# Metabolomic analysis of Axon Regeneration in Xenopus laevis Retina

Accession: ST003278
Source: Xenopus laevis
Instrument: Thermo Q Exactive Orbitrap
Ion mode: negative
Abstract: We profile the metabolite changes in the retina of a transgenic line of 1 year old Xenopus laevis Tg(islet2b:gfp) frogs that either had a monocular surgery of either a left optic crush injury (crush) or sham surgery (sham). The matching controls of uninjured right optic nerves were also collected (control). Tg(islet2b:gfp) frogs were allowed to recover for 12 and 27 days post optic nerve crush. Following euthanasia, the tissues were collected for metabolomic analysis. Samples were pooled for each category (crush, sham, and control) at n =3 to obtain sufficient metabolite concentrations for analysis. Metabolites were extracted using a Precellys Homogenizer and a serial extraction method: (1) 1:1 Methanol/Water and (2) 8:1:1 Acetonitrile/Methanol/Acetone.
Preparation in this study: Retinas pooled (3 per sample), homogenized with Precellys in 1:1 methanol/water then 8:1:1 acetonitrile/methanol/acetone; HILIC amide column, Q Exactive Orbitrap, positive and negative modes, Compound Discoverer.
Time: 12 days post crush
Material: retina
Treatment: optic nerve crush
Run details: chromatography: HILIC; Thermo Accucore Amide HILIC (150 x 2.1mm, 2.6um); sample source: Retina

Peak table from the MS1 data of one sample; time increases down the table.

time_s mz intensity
41 186.0014 2.8e5
41 336.8591 2.8e5
41 129.9748 2.8e5
41 381.1604 2.7e5
41 232.7635 2.6e5
41 248.9606 2.6e5
41 98.9056 2.5e5
41 310.7335 2.5e5
41 107.9927 2.5e5
41 105.9593 2.4e5
41 386.0749 2.4e5
41 230.7662 2.4e5
41 193.8151 2.4e5
41 144.8927 2.2e5
41 180.8779 2.2e5
41 158.8459 2.2e5
41 127.8963 2.2e5
41 234.7615 1.9e5
41 229.7909 1.9e5
41 126.8800 1.8e5
41 232.1090 1.8e5
41 132.8637 1.7e5
41 138.0046 1.6e5
41 152.9246 1.6e5
41 260.1406 1.6e5
41 248.8022 1.5e5
41 108.9345 1.5e5
41 102.9556 1.5e5
41 215.1380 1.3e5
41 316.7267 1.3e5
41 298.9431 1.3e5
41 256.0496 1.3e5
41 336.0781 1.3e5
41 166.8325 1.3e5
41 146.8910 1.3e5
41 100.9038 1.3e5
41 246.1247 1.3e5
41 68.9944 1.2e5
41 144.9909 1.2e5
41 328.1281 1.2e5
41 231.9315 1.2e5
41 206.0125 1.2e5
41 146.9074 1.1e5
41 178.9766 1.1e5
41 165.9022 1.1e5
41 267.7482 1.0e5
41 82.9529 1.0e5
41 117.0182 1.0e5
41 250.1117 1.0e5
41 255.7707 9.6e4
41 259.0012 9.2e4
41 316.9480 9.1e4
41 118.0036 9.0e4
41 264.1356 8.3e4
41 194.9881 8.2e4
41 253.7726 7.8e4
41 222.0801 7.6e4
41 231.8291 7.5e4
41 121.0033 7.4e4
41 100.9027 7.4e4
41 190.0036 7.3e4
41 210.8837 7.3e4
41 594.3223 7.2e4
41 219.0904 7.1e4
41 231.0708 7.0e4
41 212.8344 6.8e4
41 167.9003 6.6e4
41 154.9228 5.9e4
41 236.0959 5.8e4
41 233.8272 5.7e4
41 432.0968 5.6e4
41 228.9939 5.5e4
41 269.7463 5.5e4
41 236.7590 5.4e4
41 438.2431 5.3e4
41 156.9956 5.3e4
41 423.2228 5.2e4
41 102.9009 5.1e4
41 161.8644 4.7e4
41 433.2360 4.7e4
41 214.8325 4.7e4
41 789.4059 4.4e4
41 215.8683 4.3e4
41 257.7679 4.3e4
41 88.0028 4.0e4
41 321.1029 4.0e4
41 352.0729 4.0e4
41 384.9357 3.9e4
41 226.7988 3.6e4
41 203.7987 3.4e4
41 287.1516 3.3e4
41 418.0812 3.2e4
41 208.9875 3.1e4
41 87.7122 2.9e4
41 209.0039 2.5e4
41 222.7973 2.5e4
41 87.7112 2.3e4
41 250.8002 2.2e4
41 87.7129 2.2e4
41 148.9516 1.9e4
44 80.9735 2.0e5
44 135.9699 8.3e4
44 340.2030 3.5e4
44 87.7168 3.0e4
44 87.7159 2.2e4
44 423.2326 1.6e4
44 353.2155 1.2e4
45 224.9706 7.1e4
45 187.0411 7.0e4
45 87.7144 1.7e4
46 122.9745 4.5e4
47 316.7389 5.5e4
48 318.7371 2.1e4
48 291.7407 1.2e4
51 255.7704 4.2e5
51 253.7726 4.0e5
51 230.7660 3.8e5
51 232.7636 3.8e5
51 139.0009 3.4e5
51 180.8989 3.3e5
51 234.7613 3.1e5
51 158.9901 3.1e5
51 214.1345 2.6e5
51 235.0834 2.5e5
51 164.0039 2.5e5
51 180.9724 2.3e5
51 200.1188 2.3e5
51 190.9998 2.3e5
51 142.8956 2.2e5
51 257.7680 2.1e5
51 123.9009 2.0e5
51 178.8148 1.8e5
51 135.9699 1.7e5
51 93.0066 1.7e5
51 128.9585 1.6e5
51 594.3222 1.5e5
51 176.8165 1.5e5
51 248.9604 1.5e5
51 126.8799 1.4e5
51 129.9747 1.3e5
51 227.7933 1.3e5
51 189.9310 1.3e5
51 305.9633 1.3e5
51 128.8770 1.1e5
51 191.8545 1.0e5
51 138.0046 9.9e4
51 173.0843 9.6e4
51 165.9021 9.5e4
51 134.8618 8.3e4
51 121.9120 8.2e4
51 174.8641 8.2e4
51 236.7587 8.1e4
51 298.9430 7.7e4
51 144.8940 7.4e4
51 260.1405 7.3e4
51 107.9926 6.7e4
51 105.9592 6.4e4
51 146.9073 5.6e4
51 235.9258 5.6e4
51 391.1892 5.4e4
51 386.0747 5.4e4
51 381.1602 5.3e4
51 232.1088 4.6e4
51 123.9102 4.6e4
51 82.9528 4.6e4
51 167.9002 3.6e4
51 118.0035 3.6e4
51 148.9516 2.7e4
51 126.9348 1.9e4
51 87.7126 1.8e4
51 635.8151 1.5e4
52 193.8149 3.4e5
53 198.8078 2.2e5
53 196.8107 1.5e5
53 789.4462 1.7e4
54 157.8702 3.3e5
54 126.8798 5.6e4
54 87.7185 2.8e4
54 87.7160 2.7e4
54 87.7135 2.2e4
54 312.9729 2.1e4
54 87.7196 1.7e4
54 87.7120 1.5e4
56 309.1742 6.2e4
56 91.0006 3.5e4
57 199.8352 1.4e4
59 209.8333 4.4e5
59 231.9314 4.2e5
59 156.9956 3.9e5
59 187.0413 3.8e5
59 126.9039 3.6e5
59 183.8476 3.3e5
59 136.8609 3.3e5
59 293.1795 3.2e5
59 135.9699 3.2e5
59 139.0009 3.1e5
59 241.8233 3.1e5
59 224.9707 3.1e5
59 159.8686 3.1e5
59 157.8701 3.0e5
